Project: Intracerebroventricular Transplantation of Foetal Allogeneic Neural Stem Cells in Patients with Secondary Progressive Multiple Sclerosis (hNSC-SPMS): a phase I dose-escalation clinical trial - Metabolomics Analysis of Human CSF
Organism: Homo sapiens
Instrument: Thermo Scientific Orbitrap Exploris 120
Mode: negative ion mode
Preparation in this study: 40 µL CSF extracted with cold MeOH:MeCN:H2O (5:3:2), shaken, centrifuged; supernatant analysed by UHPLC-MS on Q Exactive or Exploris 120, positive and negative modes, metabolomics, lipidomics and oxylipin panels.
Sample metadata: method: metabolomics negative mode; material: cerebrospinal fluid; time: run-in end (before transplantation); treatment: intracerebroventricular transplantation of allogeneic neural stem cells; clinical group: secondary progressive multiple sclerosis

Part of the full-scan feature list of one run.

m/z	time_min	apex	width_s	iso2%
715.0387	0.68	1.4e6	1	-
349.0493	0.68	1.2e6	1	-
738.9998	0.68	1.2e6	1	-
391.0711	0.68	1.2e6	1	-
267.0462	0.68	1.2e6	1	-
118.0510	0.68	1.1e6	2	-
431.0523	0.68	1.1e6	1	-
619.0197	0.68	1.0e6	1	-
403.0833	0.68	9.1e5	1	-
177.0405	0.68	8.5e5	2	-
473.0743	0.68	8.0e5	1	-
200.0541	0.68	8.0e5	1	-
213.0493	0.68	7.7e5	1	-
298.1143	0.68	6.3e5	1	-
276.9918	0.68	5.9e5	1	-
821.0028	0.68	5.6e5	1	-
555.0773	0.68	5.6e5	1	-
440.9978	0.68	5.0e5	1	-
73.0295	0.68	4.9e5	3	-
125.0245	0.68	4.7e5	1	-
567.0274	0.68	4.0e5	1	-
322.9681	0.68	3.8e5	1	-
170.0435	0.68	3.0e5	1	-
459.0584	0.68	2.8e5	1	-
104.0353	0.68	2.4e5	1	-
88.0404	0.69	1.4e6	1	-
130.0622	0.69	1.1e6	1	-
642.9813	0.69	7.2e5	4	-
235.0200	0.69	6.4e5	1	-
343.0622	0.69	6.0e5	1	-
331.0500	0.69	5.1e5	1	-
413.0530	0.69	4.8e5	1	-
211.0823	0.69	4.7e5	2	-
183.0275	0.69	4.2e5	2	-
83.0251	0.69	3.6e5	1	-
317.0231	0.69	3.4e5	1	-
295.0523	0.69	2.5e5	1	-
236.0653	0.69	2.4e5	1	-
553.0119	0.69	2.2e5	4	-
154.0622	0.69	1.3e6	2	-
121.0507	0.69	6.2e5	1	-
249.0469	0.69	5.7e5	2	-
546.9623	0.69	2.9e5	4	-
245.0019	0.69	2.4e5	2	-
297.1192	0.69	6.2e5	1	-
371.0425	0.69	1.5e5	2	-
112.9857	0.70	1.0e6	4	-
121.0295	0.70	1.0e6	1	-
245.0642	0.70	9.0e5	1	-
151.0262	0.70	8.5e5	1	-
201.0349	0.70	8.3e5	1	-
199.0588	0.70	7.7e5	1	-
184.0591	0.70	7.5e5	1	-
165.0769	0.70	7.1e5	1	-
157.0870	0.70	5.4e5	2	-
353.0725	0.70	1.4e6	1	-
197.0431	0.70	1.2e6	1	-
191.0197	0.70	1.2e6	1	-
296.1352	0.70	1.0e6	1	-
337.0154	0.70	9.4e5	1	-
310.1508	0.70	9.2e5	1	-
241.0121	0.70	8.6e5	1	-
83.0139	0.70	8.1e5	1	-
194.9910	0.70	7.6e5	1	-
219.0146	0.70	7.2e5	1	-
245.0779	0.70	6.7e5	1	-
600.9711	0.70	6.3e5	8	-
444.0842	0.70	4.9e5	1	-
320.0705	0.70	4.9e5	1	-
211.0223	0.70	4.0e5	1	-
253.0929	0.70	3.0e5	1	-
171.1027	0.70	2.7e5	4	-
398.9876	0.70	2.5e5	7	-
548.9781	0.70	1.5e5	2	-
232.9656	0.71	1.3e6	6	-
560.9780	0.71	1.1e6	9	-
495.0062	0.71	8.5e5	8	-
246.0748	0.71	6.2e5	2	-
490.9725	0.71	4.3e5	4	-
624.9318	0.71	2.9e5	6	-
658.9759	0.71	2.8e5	2	-
525.0167	0.71	2.5e5	4	-
443.0137	0.71	2.4e5	4	-
299.0987	0.71	2.1e5	2	-
166.9938	0.71	1.4e6	7	-
436.9643	0.71	7.8e5	7	-
370.9923	0.71	4.3e5	4	-
288.9895	0.71	3.4e5	3	-
772.9062	0.71	2.8e5	7	-
712.9839	0.71	2.4e5	4	-
870.9391	0.71	2.3e5	2	-
127.0377	0.71	1.9e5	4	-
679.9486	0.71	1.5e5	2	-
478.9749	0.72	1.1e6	9	-
696.9891	0.72	1.1e6	8	-
247.9846	0.72	5.5e5	6	-
572.9756	0.72	4.4e5	3	-
221.0019	0.72	4.4e5	3	-
153.0146	0.72	3.5e5	2	-
549.0143	0.72	2.7e5	3	-
542.9286	0.72	2.5e5	8	-
630.9807	0.72	2.3e5	3	-
654.9787	0.72	2.3e5	4	-
860.9951	0.72	2.2e5	8	-
590.9886	0.72	2.2e5	3	-
93.0207	0.72	1.3e5	2	-
75.0088	0.72	1.4e6	6	-
518.9674	0.72	7.5e5	9	-
467.0113	0.72	6.3e5	4	-
778.9921	0.72	5.1e5	8	-
548.9288	0.72	4.5e5	6	-
529.9404	0.72	3.6e5	5	-
607.4722	0.72	3.6e5	6	-
654.9213	0.72	3.1e5	5	-
585.9651	0.72	3.1e5	4	-
596.9367	0.72	2.7e5	5	-
138.9989	0.72	2.7e5	6	-
676.9054	0.72	2.3e5	6	-
594.9481	0.72	2.1e5	2	-
304.9400	0.72	2.0e5	4	-
803.8749	0.72	1.9e5	2	-
400.9821	0.72	1.8e5	3	-
342.9976	0.72	1.7e5	3	-
452.9957	0.72	1.6e5	3	-
84.9907	0.73	1.4e6	6	-
182.9887	0.73	1.0e6	6	-
744.9116	0.73	7.7e5	7	-
264.0159	0.73	6.9e5	7	-
354.9611	0.73	6.6e5	5	-
408.9694	0.73	4.7e5	4	-
533.9860	0.73	4.6e5	8	-
584.9394	0.73	4.1e5	8	-
507.9270	0.73	4.0e5	5	-
326.9663	0.73	3.1e5	6	-
487.9307	0.73	3.0e5	6	-
316.9844	0.73	2.5e5	7	-
672.9917	0.73	2.5e5	4	-
494.9488	0.73	2.4e5	6	-
788.9375	0.73	2.2e5	7	-
521.1373	0.73	2.1e5	4	-
476.9573	0.73	2.0e5	4	-
635.9041	0.73	2.0e5	5	-
428.9770	0.73	1.9e5	9	-
338.9299	0.73	1.8e5	2	-
414.0066	0.73	1.8e5	3	-
650.9275	0.73	1.7e5	3	-
386.0115	0.73	1.7e5	3	-
100.9336	0.73	1.6e5	4	-
248.9968	0.73	1.1e6	7	-
599.9605	0.73	6.2e5	6	-
483.9658	0.73	5.0e5	5	-
384.9508	0.73	3.8e5	8	-
695.8942	0.73	3.5e5	6	-
631.4334	0.73	2.8e5	5	-
570.4356	0.73	2.6e5	5	-
932.8786	0.73	2.5e5	6	-
615.9080	0.73	2.1e5	2	-
534.9413	0.73	1.6e5	2	-
556.9442	0.74	1.4e6	6	-
346.0189	0.74	1.2e6	8	-
314.9687	0.74	9.3e5	9	-
524.9676	0.74	7.3e5	7	-
164.9781	0.74	6.9e5	6	-
575.9970	0.74	6.4e5	9	-
638.9195	0.74	3.6e5	6	-
544.9636	0.74	3.0e5	2	-
608.9005	0.74	2.2e5	7	-
650.8993	0.74	2.1e5	6	-
619.9547	0.74	1.7e5	6	-
760.8855	0.74	1.7e5	6	-
609.9264	0.74	1.6e5	2	-
93.0014	0.74	1.6e5	3	-
434.9486	0.74	1.4e6	8	-
720.9503	0.74	1.2e6	7	-
474.9412	0.74	8.1e5	9	-
411.9908	0.74	7.8e5	8	-
442.9927	0.74	7.7e5	8	-
100.9856	0.74	7.6e5	12	-
826.9147	0.74	7.1e5	7	-
589.9301	0.74	6.5e5	5	-
581.9147	0.74	4.9e5	7	-
892.8864	0.74	4.7e5	6	-
716.8994	0.74	4.5e5	6	-
615.9898	0.74	4.4e5	7	-
652.9443	0.74	4.0e5	6	-
768.8727	0.74	4.0e5	5	-
582.9222	0.74	3.5e5	4	-
682.9747	0.74	3.2e5	8	-
691.9009	0.74	3.0e5	5	-
671.9047	0.74	2.9e5	6	-
690.9035	0.74	2.9e5	7	-
220.9446	0.74	2.7e5	4	-
656.9107	0.74	2.7e5	8	-
573.9556	0.74	2.7e5	6	-
720.8932	0.74	2.7e5	5	-
842.8880	0.74	2.4e5	7	-
761.9236	0.74	1.9e5	5	-
332.0035	0.74	1.8e5	5	-
767.9337	0.74	1.8e5	2	-
686.4322	0.74	1.7e5	3	-
